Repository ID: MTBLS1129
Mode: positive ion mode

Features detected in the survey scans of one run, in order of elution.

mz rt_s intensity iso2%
608.962 19 5.4e3 -
304.895 20 2.5e4 -
463.030 20 2.0e4 -
614.980 20 2.0e4 -
320.869 20 1.3e4 -
440.870 20 1.2e4 -
424.895 20 1.2e4 -
647.091 20 1.2e4 -
411.013 20 1.1e4 -
750.956 20 1.1e4 -
189.159 20 9.1e3 -
345.023 20 8.8e3 -
395.040 20 8.8e3 -
666.990 20 8.4e3 -
579.102 20 7.7e3 -
178.058 20 7.6e3 -
508.861 20 6.3e3 -
644.835 20 6.3e3 -
456.844 20 6.1e3 -
492.887 20 5.6e3 -
663.066 20 4.8e3 -
548.990 20 4.8e3 -
712.825 20 4.8e3 -
356.907 20 4.6e3 -
560.878 20 4.6e3 -
780.810 20 3.9e3 -
750.788 20 2.7e4 -
106.948 20 2.5e4 -
682.802 20 2.5e4 -
498.904 20 2.5e4 -
818.777 20 2.5e4 -
326.886 20 2.3e4 -
566.891 20 2.2e4 -
854.822 20 2.0e4 -
494.977 20 1.9e4 -
310.913 20 1.9e4 -
886.765 20 1.8e4 -
634.880 20 1.7e4 -
702.868 20 1.6e4 -
355.058 20 1.3e4 -
244.923 20 1.3e4 -
578.938 20 1.2e4 -
90.974 20 1.2e4 -
682.964 20 1.2e4 -
766.761 20 1.1e4 -
124.921 20 1.1e4 -
770.857 20 9.4e3 -
766.932 20 9.3e3 -
448.889 20 8.8e3 -
600.841 20 7.7e3 -
463.871 20 6.8e3 -
412.845 20 6.7e3 -
374.974 20 6.5e3 -
736.817 20 6.3e3 -
668.830 20 6.3e3 -
361.000 20 6.0e3 -
555.956 20 5.8e3 -
752.791 20 5.7e3 -
336.014 20 5.6e3 -
294.938 20 5.3e3 -
564.965 20 5.0e3 -
571.927 20 4.3e3 -
906.833 20 3.6e3 -
371.033 20 2.3e4 -
494.813 20 1.4e4 -
387.006 20 1.3e4 -
574.999 20 1.1e4 -
507.008 20 7.2e3 -
491.888 20 6.5e3 -
197.099 21 1.4e4 -
192.997 21 1.3e4 -
213.074 21 1.2e4 -
150.011 21 1.0e4 -
179.089 21 1.0e4 -
120.002 21 5.4e3 -
164.929 21 1.6e4 -
180.902 21 1.5e4 -
177.022 21 1.0e4 -
196.877 21 7.8e3 -
156.075 21 2.7e4 -
169.983 21 2.3e4 -
110.069 21 2.0e4 -
169.057 21 1.4e4 -
332.987 21 1.2e4 -
353.052 21 9.9e3 -
151.045 21 9.4e3 -
304.161 21 7.1e3 -
333.176 21 6.4e3 -
468.917 21 5.4e3 -
137.069 21 5.2e3 -
155.040 21 5.1e3 -
157.107 21 4.4e3 -
162.954 21 4.1e3 -
205.065 22 1.4e4 -
192.023 22 1.2e4 -
291.130 22 1.2e4 -
152.030 22 9.2e3 -
289.943 22 6.9e3 -
124.996 22 5.1e3 -
452.947 22 4.9e3 -
409.905 22 3.6e3 -
320.977 22 3.6e3 -
241.029 22 1.8e4 -
253.007 22 1.5e4 -
84.042 22 1.4e4 -
159.075 22 1.2e4 -
316.991 22 7.4e3 -
257.000 22 7.3e3 -
102.053 22 6.7e3 -
276.157 22 5.1e3 -
290.962 22 4.0e3 -
142.945 22 3.9e3 -
441.883 22 3.4e3 -
114.064 22 1.4e4 -
283.020 22 1.4e4 -
349.109 22 5.0e3 -
97.026 22 4.3e3 -
80.972 22 3.8e3 -
129.064 22 1.4e4 -
292.103 22 7.3e3 -
527.160 23 2.5e4 -
465.051 23 2.4e4 -
332.094 23 1.6e4 -
298.051 23 1.2e4 -
471.059 23 1.1e4 -
487.029 23 9.2e3 -
274.090 23 9.0e3 -
138.053 23 7.3e3 -
509.017 23 4.5e3 -
493.043 23 3.9e3 -
310.110 23 3.5e3 -
102.089 23 1.8e4 -
228.978 23 8.3e3 -
543.135 23 6.7e3 -
244.078 23 6.1e3 -
177.006 23 5.7e3 -
369.249 23 5.1e3 -
467.052 23 4.0e3 -
317.188 23 3.5e3 -
247.041 23 2.2e4 -
348.069 23 1.7e4 -
689.214 23 1.5e4 -
247.199 23 1.4e4 -
461.271 23 1.3e4 -
345.214 23 9.5e3 -
851.270 23 9.1e3 -
363.187 23 7.0e3 -
484.119 23 6.9e3 -
539.247 23 5.8e3 -
273.653 23 5.7e3 -
358.702 23 5.3e3 -
343.205 23 5.1e3 -
374.218 23 4.9e3 -
329.192 23 4.9e3 -
373.219 23 4.4e3 -
331.205 23 4.3e3 -
382.204 23 4.0e3 -
112.048 24 2.0e4 -
346.041 24 1.9e4 -
125.068 24 1.6e4 -
324.056 24 1.2e4 -
170.073 24 9.4e3 -
152.055 24 8.2e3 -
189.071 24 7.9e3 -
188.125 24 6.9e3 -
299.082 24 6.5e3 -
362.014 24 6.4e3 -
546.301 24 6.2e3 -
375.222 24 5.8e3 -
228.078 24 5.5e3 -
187.106 24 5.4e3 -
327.063 24 4.9e3 -
314.090 24 4.6e3 -
318.211 24 4.5e3 -
303.201 24 4.3e3 -
136.059 24 4.1e3 -
368.027 24 3.9e3 -
233.024 24 3.8e3 -
302.154 24 3.6e3 -
111.053 24 3.5e3 -
277.103 24 1.9e4 -
192.158 24 6.7e3 -
186.111 24 4.6e3 -
405.204 24 4.5e3 -
197.171 24 9.0e3 -
275.933 24 3.7e3 -
207.986 24 3.5e3 -
279.092 25 7.1e3 -
147.112 25 4.5e3 -
275.936 25 3.8e3 -
262.130 25 9.6e3 -
316.996 26 7.2e3 -
229.152 26 5.1e3 -
185.114 26 4.6e3 -
179.989 26 3.8e3 -
130.524 26 5.6e3 -
131.928 26 4.6e3 -
218.148 26 7.7e3 -
161.978 26 6.9e3 -
193.929 26 6.6e3 -
